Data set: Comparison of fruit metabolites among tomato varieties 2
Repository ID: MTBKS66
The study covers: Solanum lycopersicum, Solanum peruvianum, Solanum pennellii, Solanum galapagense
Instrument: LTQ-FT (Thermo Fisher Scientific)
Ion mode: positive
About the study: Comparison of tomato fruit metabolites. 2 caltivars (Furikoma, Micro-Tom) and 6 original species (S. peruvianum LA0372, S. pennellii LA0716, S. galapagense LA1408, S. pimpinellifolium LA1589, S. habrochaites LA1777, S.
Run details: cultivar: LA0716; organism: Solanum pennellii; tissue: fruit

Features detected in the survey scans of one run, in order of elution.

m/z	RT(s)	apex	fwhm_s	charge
906.427	545	2.6e4	96	2
210.061	547	4.1e4	8	-
378.038	547	2.1e4	74	-
268.104	547	1.2e4	28	-
207.159	549	1.2e4	24	-
609.290	550	2.3e4	134	-
218.066	550	1.5e4	43	-
230.990	554	6.3e4	7	-
294.264	555	2.1e4	26	-
235.180	557	1.7e5	24	1
230.990	557	7.1e4	31	-
379.038	557	4.3e4	113	-
249.206	562	3.3e4	9	-
309.998	562	1.1e4	86	-
210.061	567	3.0e4	30	-
610.273	567	2.0e4	134	-
193.034	569	2.3e4	7	-
380.033	575	7.3e4	12	-
294.264	578	2.8e4	37	-
168.065	578	1.1e4	32	-
235.180	580	1.6e5	19	-
266.232	582	1.9e4	69	-
540.946	582	1.5e4	166	-
235.180	585	1.6e5	11	1
234.061	585	3.7e4	11	-
810.413	587	1.7e5	100	2
810.397	592	2.6e4	35	-
198.185	592	1.3e4	47	-
162.076	592	1.2e4	14	-
811.917	594	1.9e4	86	2
256.081	594	1.5e4	7	-
811.416	596	6.0e4	100	-
207.159	596	1.5e4	73	-
244.093	598	1.6e5	7	-
234.060	599	4.1e4	24	-
204.087	599	1.4e4	58	-
235.180	601	1.5e5	18	1
324.049	601	8.4e4	7	-
337.076	601	2.1e4	5	-
230.990	603	6.7e4	7	-
284.099	603	3.9e4	36	-
210.061	605	8.8e4	18	-
230.990	605	8.3e4	8	-
423.017	605	7.6e4	21	-
409.019	605	3.6e4	11	-
404.035	605	2.6e4	10	-
438.980	605	2.4e4	9	-
193.034	606	1.5e5	7	-
210.061	606	7.9e4	11	-
402.088	606	5.0e4	16	-
500.048	606	3.2e4	20	-
162.076	606	2.4e4	10	-
786.141	606	1.3e4	18	-
238.092	608	1.8e4	18	-
324.207	608	1.3e4	103	-
1249.179	611	6.6e4	12	2
1153.668	611	5.8e4	12	2
1345.192	611	2.4e4	10	1
253.092	611	1.8e4	12	-
1441.204	611	1.4e4	10	2
234.057	611	1.4e4	14	-
385.061	613	1.8e5	14	1
1153.166	613	1.0e5	12	1
769.114	613	9.8e4	14	1
577.088	613	5.8e4	14	1
1345.693	613	1.9e4	10	2
1249.134	613	1.4e4	10	2
596.061	617	2.7e4	20	-
162.076	617	2.5e4	8	-
195.088	617	1.5e4	39	-
631.007	617	1.2e4	25	-
239.112	617	1.2e4	16	-
230.990	619	7.8e4	13	1
210.061	619	6.7e4	7	-
385.062	619	5.9e4	10	-
438.980	619	2.6e4	17	-
404.035	619	2.4e4	11	2
601.046	619	2.1e4	13	-
198.185	619	1.4e4	13	-
409.019	621	4.1e4	12	-
249.206	621	3.7e4	39	-
236.184	621	2.4e4	10	-
801.307	621	1.9e4	27	1
619.056	621	1.3e4	13	-
380.032	622	8.4e4	171	-
210.061	622	7.1e4	19	-
609.270	622	5.1e4	11	-
609.290	622	2.1e4	35	-
906.427	622	2.1e4	28	2
308.021	622	1.2e4	13	-
324.129	624	6.5e4	7	-
249.206	626	3.6e4	12	1
341.155	626	2.6e4	7	-
378.038	626	2.1e4	106	-
195.088	626	1.3e4	9	-
234.061	628	9.2e4	16	-
362.085	628	1.8e4	9	-
266.232	628	1.7e4	31	-
235.180	630	1.6e5	27	-
380.033	630	7.3e4	15	-
